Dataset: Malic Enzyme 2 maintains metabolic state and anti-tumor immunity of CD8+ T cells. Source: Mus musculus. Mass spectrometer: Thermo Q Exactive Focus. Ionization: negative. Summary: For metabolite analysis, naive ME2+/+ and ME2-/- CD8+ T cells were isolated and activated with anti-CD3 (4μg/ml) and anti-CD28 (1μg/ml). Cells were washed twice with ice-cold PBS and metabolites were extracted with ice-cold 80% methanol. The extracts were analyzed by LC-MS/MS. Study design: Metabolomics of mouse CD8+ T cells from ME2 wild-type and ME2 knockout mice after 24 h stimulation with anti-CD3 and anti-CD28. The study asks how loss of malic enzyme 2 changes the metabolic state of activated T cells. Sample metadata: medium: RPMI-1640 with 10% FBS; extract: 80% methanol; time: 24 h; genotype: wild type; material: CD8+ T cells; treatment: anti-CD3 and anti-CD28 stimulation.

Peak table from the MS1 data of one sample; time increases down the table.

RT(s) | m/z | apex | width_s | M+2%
1081 | 145.052 | 1.8e5 | 9 | -
1081 | 136.052 | 1.8e5 | 7 | -
1081 | 148.052 | 1.7e5 | 6 | -
1081 | 107.025 | 1.6e5 | 8 | -
1081 | 92.026 | 1.6e5 | 7 | -
1081 | 125.036 | 1.5e5 | 7 | -
1081 | 118.041 | 1.3e5 | 5 | -
1081 | 124.052 | 1.3e5 | 10 | -
1081 | 105.046 | 1.2e5 | 7 | -
1082 | 254.962 | 1.5e5 | 11 | -
1084 | 96.978 | 2.8e5 | 39 | -
1085 | 176.984 | 7.6e5 | 28 | -
1087 | 76.970 | 1.6e6 | 8 | -
1087 | 115.040 | 7.6e5 | 8 | -
1087 | 171.103 | 6.4e5 | 9 | -
1088 | 179.038 | 3.2e5 | 69 | -
1088 | 178.984 | 2.0e5 | 40 | -
1091 | 121.030 | 9.8e5 | 5 | -
1092 | 146.966 | 7.3e5 | 11 | -
1093 | 171.139 | 9.2e5 | 59 | -
1093 | 154.948 | 9.1e5 | 5 | -
1093 | 115.040 | 6.9e5 | 5 | -
1093 | 171.103 | 6.2e5 | 15 | -
1094 | 132.982 | 5.1e5 | 21 | -
1095 | 76.970 | 1.5e6 | 21 | -
1095 | 94.982 | 1.3e5 | 7 | -
1096 | 202.988 | 9.5e5 | 33 | -
1097 | 197.994 | 1.6e5 | 130 | -
1099 | 154.948 | 8.3e5 | 7 | -
1104 | 121.030 | 8.7e5 | 5 | -
1105 | 146.966 | 6.8e5 | 8 | -
1106 | 106.041 | 6.3e5 | 3 | -
1106 | 109.041 | 1.5e5 | 5 | -
1106 | 178.985 | 1.4e5 | 7 | -
1108 | 78.959 | 1.4e6 | 8 | -
1108 | 154.948 | 9.0e5 | 10 | -
1108 | 95.980 | 4.1e5 | 94 | -
1108 | 201.021 | 3.0e5 | 37 | -
1109 | 121.030 | 1.1e6 | 6 | -
1111 | 106.041 | 6.3e5 | 6 | -
1111 | 171.103 | 5.9e5 | 5 | -
1111 | 176.984 | 6.6e5 | 10 | -
1111 | 109.041 | 2.1e5 | 5 | -
1114 | 78.959 | 1.4e6 | 6 | -
1115 | 154.948 | 8.8e5 | 9 | -
1115 | 115.040 | 7.2e5 | 10 | -
1115 | 155.002 | 6.8e5 | 5 | -
1115 | 216.998 | 1.5e5 | 10 | -
1118 | 194.906 | 1.6e5 | 148 | -
1120 | 78.959 | 1.5e6 | 10 | -
1121 | 121.030 | 9.7e5 | 9 | -
1121 | 146.966 | 6.7e5 | 16 | -
1122 | 176.984 | 6.8e5 | 6 | -
1125 | 76.970 | 1.7e6 | 31 | -
1125 | 96.978 | 2.8e5 | 37 | -
1126 | 154.948 | 9.1e5 | 9 | -
1128 | 115.040 | 8.1e5 | 12 | -
1128 | 106.041 | 7.6e5 | 6 | -
1128 | 109.041 | 2.0e5 | 6 | -
1128 | 178.984 | 1.9e5 | 24 | -
1128 | 91.030 | 1.4e5 | 6 | -
1130 | 121.030 | 1.1e6 | 27 | -
1131 | 171.103 | 7.3e5 | 20 | -
1131 | 146.966 | 7.1e5 | 8 | -
1131 | 146.961 | 1.3e5 | 7 | -
1132 | 78.959 | 1.4e6 | 18 | -
1132 | 155.002 | 6.7e5 | 13 | -
1132 | 138.020 | 4.9e5 | 171 | -
1133 | 202.027 | 9.6e5 | 5 | -
1136 | 176.984 | 6.0e5 | 5 | -
1137 | 154.948 | 9.5e5 | 13 | -
1137 | 171.103 | 6.4e5 | 14 | -
1139 | 176.984 | 5.8e5 | 9 | -
1139 | 179.038 | 2.8e5 | 19 | -
1140 | 115.040 | 8.0e5 | 14 | -
1140 | 201.020 | 2.5e5 | 16 | -
1143 | 76.970 | 1.6e6 | 8 | -
1143 | 216.997 | 1.3e5 | 42 | -
1144 | 155.002 | 6.9e5 | 7 | -
1146 | 154.948 | 9.6e5 | 12 | -
1146 | 176.984 | 5.6e5 | 4 | -
1146 | 159.015 | 2.8e5 | 238 | -
1146 | 194.982 | 1.9e5 | 55 | -
1147 | 78.959 | 1.2e6 | 5 | -
1149 | 106.041 | 9.3e5 | 4 | -
1149 | 259.928 | 2.2e5 | 139 | -
1150 | 176.984 | 5.9e5 | 5 | -
1151 | 76.970 | 1.6e6 | 14 | -
1151 | 75.009 | 4.9e5 | 104 | -
1152 | 155.002 | 6.9e5 | 9 | -
1152 | 201.028 | 1.3e5 | 8 | -
1153 | 176.984 | 6.9e5 | 12 | -
1158 | 78.959 | 1.3e6 | 11 | -
1158 | 155.002 | 6.8e5 | 7 | -
1160 | 106.041 | 1.7e6 | 7 | -
1160 | 83.025 | 1.6e6 | 10 | -
1160 | 109.041 | 5.5e5 | 7 | -
1160 | 98.025 | 4.2e5 | 5 | -
1160 | 82.030 | 3.1e5 | 5 | -
1160 | 91.030 | 2.7e5 | 8 | -
1160 | 92.026 | 2.6e5 | 5 | -
1160 | 107.025 | 2.5e5 | 5 | -
1160 | 122.036 | 2.1e5 | 4 | -
1160 | 136.052 | 2.0e5 | 6 | -
1160 | 134.036 | 1.9e5 | 5 | -
1160 | 97.041 | 1.8e5 | 4 | -
1160 | 107.037 | 1.8e5 | 5 | -
1160 | 121.041 | 1.6e5 | 5 | -
1160 | 125.036 | 1.6e5 | 5 | -
1160 | 148.052 | 1.5e5 | 7 | -
1160 | 85.004 | 1.5e5 | 4 | -
1160 | 108.021 | 1.4e5 | 5 | -
1161 | 154.948 | 9.9e5 | 13 | -
1161 | 129.056 | 4.9e5 | 343 | -
1161 | 260.925 | 2.5e5 | 172 | -
1162 | 258.927 | 1.7e6 | 223 | -
1162 | 176.936 | 1.1e6 | 174 | -
1162 | 121.030 | 1.0e6 | 12 | -
1162 | 132.057 | 1.3e5 | 9 | -
1163 | 76.970 | 1.6e6 | 21 | -
1163 | 96.978 | 2.3e5 | 9 | -
1164 | 146.961 | 1.3e5 | 7 | -
1167 | 121.030 | 9.7e5 | 5 | -
1169 | 115.040 | 8.5e5 | 22 | -
1169 | 103.040 | 1.8e5 | 338 | -
1171 | 78.959 | 1.2e6 | 10 | -
1171 | 176.984 | 6.1e5 | 14 | -
1171 | 96.978 | 2.7e5 | 5 | -
1173 | 338.894 | 1.7e5 | 84 | -
1173 | 178.984 | 1.7e5 | 24 | -
1174 | 154.948 | 9.9e5 | 13 | -
1174 | 132.982 | 4.5e5 | 41 | -
1174 | 279.922 | 1.8e5 | 18 | -
1175 | 179.038 | 2.9e5 | 37 | -
1175 | 96.978 | 2.5e5 | 9 | -
1179 | 203.023 | 1.2e6 | 165 | -
1179 | 171.103 | 6.5e5 | 7 | -
1179 | 201.021 | 2.7e5 | 39 | -
1180 | 78.959 | 1.2e6 | 8 | -
1180 | 121.030 | 1.1e6 | 36 | -
1180 | 154.948 | 9.5e5 | 4 | -
1180 | 176.984 | 6.2e5 | 16 | -
1182 | 76.970 | 1.6e6 | 16 | -
1182 | 115.040 | 8.2e5 | 5 | -
1182 | 155.002 | 7.9e5 | 23 | -
1182 | 201.021 | 2.2e5 | 5 | -
1183 | 96.978 | 2.4e5 | 12 | -
1185 | 141.019 | 1.3e5 | 6 | -
1186 | 130.088 | 3.4e5 | 148 | -
1187 | 115.040 | 8.0e5 | 6 | -
1188 | 106.041 | 7.0e5 | 9 | -
1190 | 179.038 | 3.0e5 | 64 | -
1191 | 201.028 | 1.5e5 | 26 | -
1192 | 171.103 | 6.0e5 | 12 | -
1192 | 187.010 | 5.2e5 | 159 | -
1193 | 176.936 | 9.6e5 | 68 | -
1193 | 75.009 | 5.2e5 | 29 | -
1193 | 314.946 | 1.3e5 | 170 | -
1194 | 202.988 | 1.0e6 | 78 | -
1194 | 78.959 | 9.8e5 | 14 | -
1194 | 166.984 | 5.0e5 | 223 | -
1195 | 178.984 | 1.5e5 | 17 | -
1196 | 106.041 | 9.0e5 | 5 | -
1196 | 155.002 | 7.6e5 | 5 | -
1196 | 176.984 | 5.9e5 | 55 | -
1196 | 252.970 | 4.0e5 | 384 | -
1199 | 115.040 | 9.0e5 | 11 | -
1199 | 96.978 | 2.5e5 | 13 | -
1202 | 76.970 | 1.5e6 | 10 | -
1202 | 171.103 | 6.6e5 | 28 | -
1202 | 178.984 | 1.6e5 | 11 | -
1203 | 96.970 | 2.1e6 | 26 | -
1203 | 83.025 | 1.2e6 | 26 | -
1203 | 73.030 | 5.4e5 | 9 | -
1203 | 157.087 | 3.9e5 | 104 | -
1203 | 91.030 | 2.1e5 | 10 | -
1204 | 154.948 | 1.0e6 | 33 | -
1204 | 155.002 | 7.6e5 | 14 | -
1204 | 203.030 | 1.9e5 | 206 | -
1204 | 374.993 | 1.5e5 | 193 | -
1206 | 201.021 | 2.3e5 | 23 | -
1207 | 78.959 | 9.2e5 | 12 | -
1208 | 254.962 | 1.9e5 | 47 | -
1211 | 76.970 | 1.3e6 | 10 | -
1212 | 73.030 | 5.8e5 | 49 | -
1212 | 359.016 | 1.8e5 | 163 | -
1212 | 178.984 | 1.6e5 | 21 | -
1213 | 121.030 | 1.0e6 | 12 | -
1214 | 115.040 | 8.8e5 | 25 | -
1214 | 91.030 | 1.7e5 | 24 | -
1215 | 236.993 | 1.7e6 | 125 | -
1215 | 171.139 | 8.5e5 | 67 | -
1215 | 132.982 | 4.1e5 | 75 | -
1218 | 202.988 | 9.1e5 | 14 | -
1219 | 121.030 | 8.4e5 | 4 | -
1219 | 96.978 | 2.4e5 | 16 | -
1220 | 78.959 | 7.9e5 | 8 | -
1222 | 166.984 | 4.5e5 | 9 | -
1224 | 121.030 | 1.1e6 | 10 | -
1225 | 115.040 | 8.2e5 | 10 | -
1226 | 78.959 | 8.3e5 | 9 | -
1226 | 171.103 | 6.7e5 | 15 | -
1226 | 187.010 | 5.3e5 | 122 | -
1226 | 261.029 | 2.2e5 | 243 | -
1227 | 236.993 | 1.8e6 | 37 | -
1227 | 76.970 | 1.5e6 | 10 | -
1227 | 154.948 | 1.2e6 | 16 | -
1227 | 202.988 | 9.4e5 | 37 | -
1227 | 155.002 | 8.1e5 | 16 | -
1227 | 194.982 | 2.7e5 | 133 | -
1227 | 174.955 | 2.5e5 | 29 | -
1228 | 98.025 | 4.3e5 | 32 | -
1230 | 95.980 | 4.0e5 | 65 | -
1230 | 82.030 | 2.7e5 | 48 | -
1231 | 178.984 | 1.8e5 | 17 | -
1232 | 96.978 | 2.7e5 | 16 | -
1234 | 76.970 | 1.4e6 | 8 | -
1237 | 83.025 | 1.2e6 | 14 | -
1237 | 91.030 | 1.9e5 | 17 | -
1237 | 122.036 | 1.8e5 | 44 | -
1238 | 78.959 | 6.7e5 | 5 | -
1238 | 238.990 | 3.3e5 | 193 | -
1238 | 115.040 | 8.8e5 | 5 | -
1240 | 96.978 | 2.3e5 | 8 | -
1243 | 83.025 | 1.1e6 | 6 | -
1243 | 121.030 | 1.0e6 | 16 | -
1243 | 98.025 | 6.3e5 | 16 | -
1243 | 107.025 | 2.2e5 | 60 | -
1243 | 97.041 | 1.3e5 | 21 | -
1244 | 76.970 | 1.5e6 | 9 | -
1244 | 75.009 | 8.5e5 | 58 | -
1248 | 83.025 | 1.0e6 | 9 | -
1248 | 154.948 | 9.4e5 | 7 | -
1250 | 76.970 | 1.5e6 | 8 | -
1251 | 179.038 | 2.0e5 | 4 | -
1252 | 178.984 | 1.6e5 | 12 | -
1254 | 155.002 | 8.2e5 | 26 | -
1254 | 95.980 | 4.0e5 | 22 | -
1254 | 683.269 | 3.9e5 | 26 | -
1254 | 118.993 | 1.3e5 | 165 | -
1255 | 154.948 | 1.4e6 | 9 | -
1255 | 121.030 | 8.9e5 | 5 | -
1255 | 171.139 | 7.7e5 | 10 | -
1255 | 237.993 | 2.5e5 | 238 | -
1256 | 176.984 | 5.3e5 | 9 | -
1257 | 121.030 | 1.0e6 | 21 | -
1257 | 684.272 | 1.3e5 | 24 | -
1258 | 96.978 | 2.6e5 | 5 | -
1258 | 83.025 | 1.0e6 | 9 | -
1259 | 76.970 | 1.5e6 | 9 | -
1259 | 75.009 | 8.8e5 | 8 | -
1260 | 115.040 | 8.5e5 | 16 | -
1260 | 270.926 | 1.5e5 | 311 | -
1262 | 96.970 | 1.2e6 | 16 | -
1262 | 98.025 | 6.4e5 | 18 | -
1262 | 201.021 | 2.2e5 | 40 | -
1263 | 155.002 | 7.9e5 | 16 | -
1264 | 174.993 | 1.5e6 | 11 | -
1264 | 174.955 | 3.0e5 | 19 | -
1265 | 171.139 | 8.0e5 | 9 | -
1265 | 171.103 | 6.6e5 | 14 | -
1266 | 154.948 | 1.3e6 | 5 | -
1267 | 83.025 | 1.3e6 | 29 | -
1267 | 96.978 | 2.7e5 | 8 | -
1268 | 78.959 | 5.9e5 | 20 | -
1268 | 254.949 | 2.3e5 | 203 | -
1268 | 216.999 | 2.3e5 | 5 | -
1268 | 176.984 | 5.9e5 | 37 | -
1269 | 76.970 | 1.4e6 | 14 | -
1269 | 154.948 | 1.3e6 | 12 | -
1269 | 178.984 | 1.6e5 | 10 | -
1270 | 96.978 | 2.5e5 | 6 | -
1270 | 194.940 | 1.3e5 | 7 | -
1274 | 171.103 | 5.8e5 | 7 | -
1275 | 236.993 | 1.7e6 | 136 | -
1275 | 73.030 | 5.1e5 | 10 | -
1276 | 154.948 | 1.4e6 | 12 | -
1278 | 76.970 | 1.5e6 | 9 | -
1279 | 121.030 | 1.1e6 | 22 | -
1279 | 155.002 | 8.9e5 | 7 | -
1279 | 171.140 | 7.4e5 | 5 | -
1279 | 96.978 | 2.4e5 | 5 | -
1279 | 98.025 | 9.2e5 | 6 | -
1280 | 115.040 | 8.6e5 | 8 | -
1281 | 178.984 | 1.7e5 | 13 | -
1282 | 73.030 | 4.6e5 | 4 | -
1282 | 174.956 | 2.8e5 | 7 | -
1283 | 115.040 | 9.3e5 | 49 | -
1286 | 201.021 | 1.9e5 | 10 | -
1287 | 171.103 | 6.4e5 | 12 | -
1287 | 201.028 | 1.3e5 | 31 | -
1288 | 76.970 | 1.4e6 | 4 | -
1288 | 157.124 | 4.3e5 | 45 | -
1288 | 194.982 | 2.2e5 | 29 | -
1289 | 143.108 | 3.4e5 | 49 | -
1289 | 179.038 | 2.9e5 | 66 | -
1291 | 75.009 | 1.3e6 | 20 | -
1291 | 87.009 | 2.5e5 | 220 | -
1292 | 96.009 | 2.3e5 | 43 | -
1293 | 96.978 | 2.8e5 | 15 | -
1293 | 201.021 | 2.2e5 | 6 | -
1294 | 76.970 | 1.5e6 | 5 | -
1294 | 98.025 | 5.7e5 | 5 | -
1296 | 155.002 | 9.4e5 | 17 | -
1297 | 202.988 | 5.7e5 | 6 | -
1297 | 178.984 | 2.2e5 | 9 | -
1299 | 76.970 | 1.5e6 | 5 | -
1299 | 171.103 | 6.4e5 | 12 | -
1300 | 121.030 | 1.1e6 | 15 | -
1302 | 201.020 | 2.2e5 | 11 | -
1304 | 171.139 | 7.0e5 | 4 | -
1305 | 173.958 | 4.5e5 | 163 | -
1306 | 178.984 | 1.7e5 | 9 | -
1307 | 202.988 | 6.6e5 | 167 | -
1308 | 76.970 | 1.6e6 | 10 | -
1308 | 196.995 | 1.4e6 | 66 | -
1308 | 202.027 | 6.7e5 | 14 | -
1309 | 83.025 | 8.3e5 | 6 | -
1309 | 171.103 | 6.3e5 | 9 | -
1309 | 174.955 | 3.8e5 | 11 | -
1310 | 73.030 | 5.2e5 | 33 | -
1310 | 166.984 | 5.0e5 | 78 | -
1310 | 178.984 | 1.9e5 | 5 | -
1311 | 75.009 | 1.2e6 | 8 | -
1311 | 171.139 | 8.2e5 | 8 | -
1311 | 201.020 | 2.0e5 | 5 | -
1312 | 78.959 | 4.9e5 | 19 | -
1315 | 83.025 | 8.9e5 | 3 | -
1315 | 178.984 | 1.9e5 | 5 | -
1317 | 194.982 | 1.8e5 | 9 | -
1318 | 75.009 | 1.5e6 | 7 | -
1318 | 83.025 | 9.8e5 | 10 | -
1318 | 194.940 | 1.6e5 | 8 | -
1319 | 121.030 | 1.0e6 | 8 | -
1319 | 171.103 | 6.9e5 | 6 | -
1320 | 85.004 | 7.1e5 | 57 | -
1321 | 171.139 | 7.6e5 | 12 | -
1321 | 173.958 | 5.4e5 | 15 | -
1322 | 76.970 | 1.6e6 | 19 | -
1322 | 176.984 | 5.9e5 | 39 | -
1322 | 96.978 | 3.0e5 | 43 | -
1322 | 178.984 | 2.3e5 | 6 | -
1323 | 78.959 | 4.4e5 | 21 | -
1324 | 194.982 | 1.5e5 | 6 | -
1325 | 121.030 | 1.0e6 | 6 | -
1325 | 201.020 | 2.0e5 | 14 | -
1327 | 83.025 | 1.1e6 | 16 | -
1328 | 171.103 | 6.8e5 | 8 | -
1330 | 132.982 | 2.2e5 | 174 | -
1331 | 196.995 | 1.7e6 | 29 | -
1331 | 174.955 | 3.7e5 | 19 | -
1331 | 154.948 | 1.9e6 | 24 | -
1331 | 173.958 | 5.8e5 | 18 | -
1331 | 194.982 | 1.8e5 | 6 | -
1332 | 76.970 | 1.6e6 | 5 | -
1332 | 75.009 | 1.4e6 | 5 | -
1332 | 155.002 | 9.3e5 | 38 | -
1333 | 96.970 | 8.7e5 | 28 | -
1335 | 98.025 | 9.1e5 | 12 | -
1335 | 171.139 | 8.3e5 | 19 | -
1335 | 72.993 | 4.4e5 | 93 | -
1336 | 174.955 | 3.5e5 | 9 | -
1337 | 194.940 | 1.6e5 | 12 | -
1339 | 154.948 | 1.9e6 | 5 | -
1340 | 129.056 | 4.9e5 | 39 | -
1340 | 178.984 | 2.5e5 | 23 | -
1341 | 194.982 | 1.6e5 | 11 | -
1341 | 185.119 | 1.4e5 | 351 | -
1342 | 76.970 | 1.6e6 | 7 | -
1342 | 83.025 | 1.0e6 | 6 | -
1342 | 115.040 | 8.6e5 | 15 | -
1343 | 78.959 | 4.2e5 | 25 | -
1344 | 176.984 | 5.7e5 | 5 | -
1345 | 121.030 | 1.0e6 | 22 | -
1345 | 173.958 | 6.0e5 | 13 | -
1345 | 194.940 | 2.1e5 | 24 | -
1349 | 115.040 | 8.2e5 | 5 | -
1350 | 75.009 | 1.4e6 | 7 | -
1351 | 83.025 | 9.9e5 | 12 | -
1351 | 176.984 | 5.7e5 | 8 | -
1351 | 174.955 | 3.7e5 | 5 | -
1352 | 171.139 | 7.4e5 | 9 | -
1354 | 171.103 | 6.7e5 | 21 | -
1355 | 178.984 | 2.5e5 | 13 | -
1355 | 194.982 | 1.5e5 | 26 | -
1356 | 176.984 | 5.4e5 | 4 | -
1359 | 171.139 | 7.7e5 | 16 | -
1360 | 176.984 | 6.2e5 | 9 | -
1360 | 179.038 | 3.0e5 | 50 | -
1360 | 187.010 | 2.4e5 | 82 | -
1363 | 115.040 | 8.5e5 | 20 | -
1363 | 171.103 | 6.3e5 | 14 | -
1365 | 155.002 | 1.1e6 | 35 | -
1365 | 73.030 | 5.6e5 | 41 | -
1366 | 75.009 | 1.7e6 | 20 | -
1366 | 98.025 | 1.0e6 | 19 | -
1366 | 85.004 | 9.3e5 | 102 | -
1366 | 173.958 | 6.1e5 | 16 | -
1366 | 166.984 | 5.6e5 | 67 | -
1366 | 72.993 | 5.0e5 | 28 | -
